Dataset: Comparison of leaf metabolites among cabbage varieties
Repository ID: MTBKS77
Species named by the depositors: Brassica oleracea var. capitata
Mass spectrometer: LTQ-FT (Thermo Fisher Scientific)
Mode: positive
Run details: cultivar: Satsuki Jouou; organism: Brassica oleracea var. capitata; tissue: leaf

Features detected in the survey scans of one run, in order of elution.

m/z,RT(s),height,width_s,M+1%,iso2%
834.154,1033,1.8e4,8,-,-
1074.369,1033,1.7e4,17,-,-
834.182,1033,1.4e4,14,-,-
391.284,1033,1.4e4,17,-,-
931.127,1033,1.3e4,10,-,-
369.094,1033,1.0e4,15,-,-
1034.946,1036,3.5e4,20,30,-
948.208,1036,1.9e4,17,-,-
198.185,1036,1.4e4,25,-,-
380.041,1036,8.2e3,56,-,-
309.997,1038,1.0e4,21,-,-
239.212,1038,7.3e3,41,-,-
223.576,1040,8.6e3,19,-,-
810.436,1042,1.5e4,74,-,-
380.022,1045,1.8e4,73,-,-
382.029,1045,1.7e4,12,-,-
540.594,1045,7.4e3,16,-,-
381.035,1047,2.1e4,16,-,-
380.037,1050,1.3e4,80,-,-
324.207,1050,1.0e4,40,-,-
420.150,1052,3.0e4,6,-,-
549.181,1052,2.1e4,14,-,-
536.197,1052,1.8e4,8,-,-
1157.455,1054,1.8e4,8,-,-
224.185,1054,1.6e4,10,-,-
1119.649,1054,1.0e4,59,-,-
1140.653,1054,9.8e3,56,-,-
495.113,1056,1.1e4,35,-,-
381.035,1058,2.3e4,16,-,-
610.274,1058,1.5e4,51,-,-
685.270,1060,3.8e4,9,-,-
810.453,1060,8.4e3,46,-,-
319.149,1062,1.8e4,9,-,-
876.259,1065,3.6e4,12,41,-
399.164,1065,2.4e4,11,-,-
382.029,1065,1.6e4,12,-,-
811.439,1065,6.8e3,31,-,-
249.206,1068,1.7e4,35,-,-
469.353,1070,4.7e4,43,-,-
811.401,1070,2.6e4,35,-,-
1146.752,1070,2.6e4,51,75,38
344.227,1070,2.0e4,8,-,-
811.376,1070,1.7e4,59,-,-
308.000,1070,1.4e4,45,-,-
381.035,1072,2.2e4,15,-,-
294.263,1072,1.4e4,10,-,-
612.289,1072,8.2e3,23,-,-
235.183,1074,4.6e4,15,-,-
531.170,1074,4.3e4,11,-,-
378.039,1074,4.2e4,67,13,-
549.181,1074,2.1e4,11,-,-
1139.651,1074,1.7e4,48,-,-
199.029,1074,1.0e4,38,-,-
142.097,1074,9.5e3,29,-,-
294.263,1076,1.7e4,23,-,-
198.185,1076,1.3e4,45,-,-
309.997,1076,1.2e4,15,-,-
224.185,1079,1.9e4,23,-,-
266.228,1079,7.9e3,88,-,-
551.351,1081,2.0e4,29,-,-
382.029,1083,1.7e4,22,-,-
607.264,1083,8.8e3,45,-,-
377.032,1085,1.2e4,253,-,-
812.418,1085,1.1e4,71,-,-
1125.683,1087,1.4e4,68,-,-
407.101,1089,9.4e3,8,-,-
811.439,1089,7.3e3,20,-,-
610.305,1089,7.0e3,60,-,-
404.155,1091,3.5e4,8,-,-
810.955,1091,6.8e3,28,-,-
398.180,1094,1.4e4,8,-,-
195.087,1094,1.0e4,67,-,-
294.263,1095,1.4e4,15,-,-
207.159,1095,7.8e3,40,-,-
356.134,1097,4.7e4,6,-,-
384.201,1097,1.8e4,6,-,-
947.382,1098,2.1e4,9,-,-
266.232,1100,5.0e4,88,-,-
441.098,1100,2.5e4,8,-,-
694.234,1100,2.4e4,8,-,-
979.965,1100,1.4e4,8,-,-
710.229,1100,1.4e4,8,-,-
657.265,1100,7.3e3,27,-,-
376.042,1101,3.7e4,46,-,-
339.111,1101,3.5e4,11,-,-
355.099,1101,2.6e4,12,-,-
355.094,1101,1.9e4,12,-,-
249.206,1101,1.9e4,39,-,-
224.185,1101,1.8e4,17,-,-
811.903,1101,1.2e4,35,-,-
356.126,1101,6.8e3,11,-,-
324.207,1103,1.4e4,44,-,-
355.107,1103,1.3e4,16,-,-
344.116,1107,5.0e4,11,-,-
458.126,1107,2.9e4,11,-,-
607.264,1107,7.3e3,13,-,-
318.153,1109,3.6e4,10,-,-
318.149,1109,2.7e4,10,-,-
540.946,1111,3.5e4,76,-,-
381.035,1111,2.3e4,10,-,-
294.263,1111,1.3e4,20,-,-
469.339,1111,7.1e3,16,-,-
406.164,1111,6.9e3,13,-,-
469.353,1112,4.0e4,27,-,-
387.128,1112,3.6e4,7,-,-
369.117,1112,1.5e4,7,-,-
495.113,1112,1.0e4,25,-,-
400.123,1114,2.5e4,14,-,-
388.254,1114,2.5e4,8,-,-
382.029,1114,2.0e4,28,-,-
198.185,1114,1.1e4,21,-,-
472.202,1118,4.6e4,8,-,-
380.038,1118,1.3e4,30,-,-
1104.379,1118,1.3e4,10,-,-
1101.736,1118,8.9e3,30,-,-
223.573,1118,7.3e3,28,-,-
574.024,1121,2.2e4,10,-,-
424.120,1121,2.1e4,8,-,-
207.159,1121,7.4e3,12,-,-
877.145,1122,3.0e4,8,-,-
1049.452,1122,2.0e4,10,107,-
549.042,1122,1.6e4,15,-,-
501.060,1122,1.6e4,15,-,-
974.118,1122,1.6e4,10,-,-
532.998,1122,1.2e4,10,-,-
991.141,1122,1.1e4,8,-,-
198.185,1124,1.8e4,8,-,-
497.117,1124,1.2e4,10,-,-
239.212,1124,8.0e3,30,-,-
267.236,1126,8.8e3,27,-,-
143.118,1126,8.1e3,10,-,-
610.305,1126,7.0e3,14,-,-
381.035,1129,2.7e4,26,-,-
249.206,1129,2.1e4,12,-,-
1121.730,1129,1.2e4,119,-,-
819.414,1131,7.5e3,16,-,-
387.127,1133,5.7e4,10,-,-
236.184,1133,5.5e4,40,-,-
506.238,1133,3.0e4,8,-,-
198.185,1133,1.2e4,36,-,-
457.127,1135,5.5e4,9,-,-
811.903,1135,1.2e4,21,-,-
457.114,1135,8.5e3,7,-,-
469.339,1135,6.6e3,12,-,-
369.114,1137,1.7e4,16,-,-
551.351,1138,2.1e4,49,-,-
382.029,1138,2.0e4,41,-,-
369.109,1138,1.3e4,7,-,-
495.114,1138,1.1e4,31,-,-
387.119,1138,1.0e4,10,-,-
487.192,1140,2.0e4,8,-,-
249.206,1140,1.9e4,14,-,-
142.097,1140,1.3e4,12,-,-
1140.655,1140,7.9e3,22,-,-
352.149,1143,1.4e4,7,-,-
207.159,1143,7.0e3,23,-,-
294.263,1145,1.6e4,33,-,-
477.229,1147,3.6e4,7,-,-
249.205,1147,1.7e4,20,-,-
195.087,1147,8.1e3,34,-,-
224.185,1149,1.8e4,38,-,-
812.420,1149,9.9e3,12,-,-
810.453,1149,9.1e3,29,-,-
376.042,1151,3.6e4,28,-,-
476.222,1151,3.2e4,7,-,-
381.035,1151,2.2e4,17,-,-
391.284,1151,1.1e4,119,-,-
432.280,1154,4.1e4,8,-,-
405.155,1154,1.7e4,13,-,-
224.185,1154,1.6e4,17,-,-
493.117,1154,9.8e3,31,-,-
379.038,1157,5.8e4,27,-,-
266.232,1157,4.9e4,45,-,-
570.218,1157,2.7e4,9,-,-
1125.684,1157,2.3e4,63,-,-
610.295,1157,1.2e4,13,-,-
309.997,1157,1.1e4,15,-,-
811.439,1157,8.8e3,73,-,-
404.144,1158,5.7e4,13,-,-
266.101,1158,2.7e4,7,-,-
1104.703,1158,7.7e3,38,-,-
143.118,1158,7.3e3,28,-,-
995.401,1160,5.8e4,10,39,-
790.236,1160,5.3e4,8,32,-
538.191,1160,4.5e4,7,-,-
1003.475,1160,3.8e4,10,92,-
310.153,1160,1.9e4,10,-,-
409.110,1160,1.5e4,16,-,-
324.207,1160,1.1e4,25,-,-
387.128,1162,5.4e4,7,-,-
225.074,1162,3.5e4,8,-,-
457.092,1162,2.5e4,8,-,-
308.000,1162,1.5e4,48,-,-
795.231,1162,1.4e4,14,-,-
223.571,1162,1.2e4,30,-,-
404.162,1163,3.4e4,14,-,-
280.154,1163,1.9e4,5,-,-
142.097,1163,1.0e4,15,-,-
374.144,1165,2.8e4,8,-,-
249.206,1165,2.3e4,55,-,-
404.164,1165,1.3e4,6,-,-
207.159,1165,1.0e4,15,-,-
379.043,1165,9.2e3,22,-,-
387.198,1169,5.7e4,11,-,-
387.191,1169,4.1e4,10,-,-
195.088,1173,9.6e3,72,-,-
198.185,1175,1.3e4,26,-,-
142.097,1175,1.0e4,28,-,-
1121.729,1177,9.3e3,16,-,-
294.264,1180,1.2e4,44,-,-
381.035,1183,2.4e4,32,-,-
470.356,1183,2.2e4,49,-,-
387.128,1185,2.1e4,11,-,-
224.185,1185,1.6e4,11,-,-
309.997,1185,1.1e4,33,-,-
810.954,1185,8.2e3,62,-,-
339.118,1187,1.5e4,10,-,-
199.029,1187,1.1e4,54,-,-
811.902,1187,9.1e3,22,-,-
1118.764,1187,8.1e3,64,-,-
1124.606,1187,7.3e3,22,-,-
1082.315,1189,2.1e4,10,-,-
610.274,1189,2.0e4,64,-,-
382.029,1189,1.9e4,33,-,-
538.191,1189,1.7e4,13,-,-
812.419,1189,1.1e4,45,-,-
551.852,1191,1.8e4,45,-,-
1104.704,1193,8.7e3,24,-,-
224.185,1195,2.0e4,31,-,-
381.035,1198,2.7e4,17,-,-
487.176,1198,7.1e3,9,-,-
487.192,1200,4.7e4,9,-,-
470.165,1200,3.3e4,11,-,-
294.264,1200,1.2e4,17,-,-
818.898,1200,9.2e3,16,-,-
223.571,1202,8.8e3,25,-,-
308.000,1204,1.4e4,22,-,-
579.270,1204,7.3e3,15,-,-
1119.648,1208,1.2e4,41,-,-
469.353,1211,5.5e4,134,-,-
444.196,1211,2.5e4,10,-,-
444.188,1211,2.1e4,8,-,-
308.000,1211,1.3e4,47,-,-
339.107,1212,5.6e4,10,-,-
387.128,1212,2.7e4,8,-,-
819.415,1212,9.7e3,12,-,-
834.406,1214,1.1e4,23,-,-
377.046,1214,8.7e3,16,-,-
610.305,1214,7.2e3,60,-,-
381.035,1216,2.8e4,16,-,-
520.332,1216,2.4e4,8,-,-
811.400,1216,1.9e4,113,-,-
641.270,1218,1.2e4,98,-,-
469.347,1218,9.4e3,105,-,-
1102.620,1218,8.2e3,71,-,-
540.612,1220,4.9e4,133,-,-
224.185,1220,1.8e4,9,-,-
376.042,1222,4.5e4,175,-,-
294.264,1222,1.5e4,19,-,-
1121.731,1222,1.3e4,23,-,-
531.170,1225,2.8e4,8,-,-
812.418,1225,9.3e3,12,-,-
1104.702,1225,8.3e3,25,-,-
341.134,1227,5.6e4,7,-,-
772.250,1227,1.9e4,10,-,-
772.228,1227,1.8e4,10,-,-
469.339,1227,7.1e3,42,-,-
1102.736,1227,6.9e3,26,-,-
496.105,1229,4.5e4,7,-,-
251.083,1229,3.4e4,7,-,-
249.206,1229,2.2e4,7,-,-
251.081,1229,1.8e4,7,-,-
540.926,1229,8.1e3,16,-,-
513.131,1230,2.8e4,14,-,-
455.108,1232,3.5e4,7,-,-
811.878,1232,7.8e3,125,-,-
382.029,1236,2.0e4,41,-,-
609.234,1236,7.2e3,37,-,-
223.572,1236,7.0e3,12,-,-
506.238,1239,3.7e4,9,-,-
495.114,1239,1.9e4,20,-,-
309.997,1239,1.3e4,12,-,-
405.196,1239,1.2e4,12,-,-
564.358,1241,2.3e4,9,-,-
726.359,1241,1.5e4,21,-,-
493.116,1241,1.4e4,53,-,-
612.289,1241,9.0e3,117,-,-
1120.640,1243,7.2e3,19,-,-
418.011,1245,2.3e4,7,-,-
540.593,1245,7.3e3,51,-,-
541.281,1246,2.4e4,75,-,-
382.029,1246,1.7e4,12,-,-
1101.736,1246,7.9e3,9,-,-
818.394,1246,6.8e3,48,-,-
551.351,1250,2.4e4,18,-,-
640.286,1253,7.8e3,8,-,-
437.146,1255,2.7e4,11,-,-
249.206,1255,1.9e4,26,-,-
199.029,1255,1.0e4,42,-,-
810.955,1255,9.1e3,124,-,-
811.439,1255,9.0e3,46,-,-
377.046,1255,8.8e3,37,-,-
195.087,1257,1.0e4,16,-,-
380.022,1258,2.1e4,113,-,-
142.097,1258,1.1e4,21,-,-
437.136,1260,2.5e4,7,-,-
916.385,1260,1.6e4,7,-,-
811.902,1260,1.3e4,18,-,-
379.029,1260,1.2e4,71,-,-
224.185,1262,1.6e4,35,-,-
1110.365,1267,3.5e4,10,-,-
470.357,1267,2.2e4,75,-,-
1118.764,1267,8.8e3,81,-,-
573.192,1269,3.3e4,11,-,-
556.166,1269,2.3e4,12,-,-
202.089,1269,1.5e4,14,-,-
308.000,1269,1.2e4,30,-,-
369.118,1269,1.1e4,9,-,-
612.208,1271,2.5e4,126,-,-
1118.645,1271,1.6e4,111,-,-
610.211,1271,1.5e4,133,-,-
818.396,1271,1.2e4,22,-,-
1104.705,1271,1.1e4,20,-,-
267.236,1271,1.0e4,16,-,-
540.594,1271,9.2e3,37,-,-
834.407,1272,1.1e4,61,-,-
223.571,1272,1.1e4,28,-,-
1102.619,1274,9.2e3,104,-,-
469.348,1276,9.5e3,14,-,-
378.039,1281,4.4e4,58,-,-
380.038,1281,1.3e4,25,-,-
239.212,1281,9.5e3,38,-,-
818.412,1283,2.7e4,82,-,-
391.284,1283,1.1e4,18,-,-
198.185,1285,1.4e4,22,-,-
607.264,1285,1.0e4,119,-,-
308.000,1287,1.3e4,8,-,-
199.029,1287,7.8e3,18,-,-
381.035,1289,2.8e4,29,-,-
811.401,1289,2.6e4,93,-,-
224.185,1289,1.8e4,31,-,-
235.185,1289,1.4e4,19,-,-
541.280,1289,1.3e4,14,-,-
212.118,1293,2.7e4,9,-,-
249.206,1293,1.8e4,25,-,-
539.623,1293,1.3e4,25,-,-
422.238,1293,1.3e4,9,-,-
195.087,1293,1.2e4,27,-,-
610.273,1296,1.7e4,32,-,-
812.418,1296,1.3e4,62,-,-
212.118,1298,2.2e4,8,-,-
446.291,1298,1.9e4,11,-,-
551.351,1299,2.9e4,31,-,-
382.029,1299,1.8e4,38,-,-
377.032,1299,1.4e4,139,-,-
142.097,1299,1.1e4,91,-,-
309.997,1299,1.1e4,13,-,-
391.284,1301,8.5e3,29,-,-
1123.596,1303,6.9e3,57,-,-
758.250,1305,3.1e4,7,-,-
470.356,1305,2.2e4,23,-,-
380.037,1305,1.9e4,22,-,-
249.206,1305,1.6e4,11,-,-
198.185,1307,1.3e4,27,-,-
1119.651,1307,1.3e4,89,-,-
834.909,1307,9.9e3,18,-,-
811.439,1307,7.9e3,40,-,-
551.852,1312,1.8e4,94,-,-
540.604,1312,8.0e3,47,-,-
640.286,1316,8.2e3,13,-,-
249.206,1318,1.5e4,13,-,-
610.305,1320,8.4e3,96,-,-
469.353,1322,5.5e4,89,-,-
1146.753,1322,2.8e4,193,-,-
224.185,1322,2.1e4,33,-,-
726.359,1322,2.1e4,23,-,-
834.407,1322,1.0e4,23,-,-
540.593,1322,7.4e3,68,-,-
381.035,1325,2.9e4,33,-,-
249.206,1327,1.9e4,11,-,-
294.263,1327,1.4e4,16,-,-
382.029,1329,2.1e4,35,-,-
811.878,1329,7.8e3,40,-,-
164.019,1330,1.4e4,6,-,-
142.098,1330,1.0e4,8,-,-
612.289,1330,8.6e3,24,-,-
610.273,1332,2.0e4,16,-,-
551.351,1332,1.8e4,12,-,-
657.265,1332,9.9e3,25,-,-
609.291,1334,3.9e4,365,-,-
309.997,1334,1.4e4,35,-,-
199.029,1334,8.5e3,31,-,-
381.035,1336,2.8e4,20,-,-
541.281,1336,1.8e4,25,-,-
818.395,1336,7.4e3,40,-,-
377.047,1339,8.1e3,38,-,-
143.117,1339,6.7e3,20,-,-
1147.756,1341,1.7e4,21,47,-
198.185,1341,1.4e4,29,-,-
729.273,1343,1.0e4,16,-,-
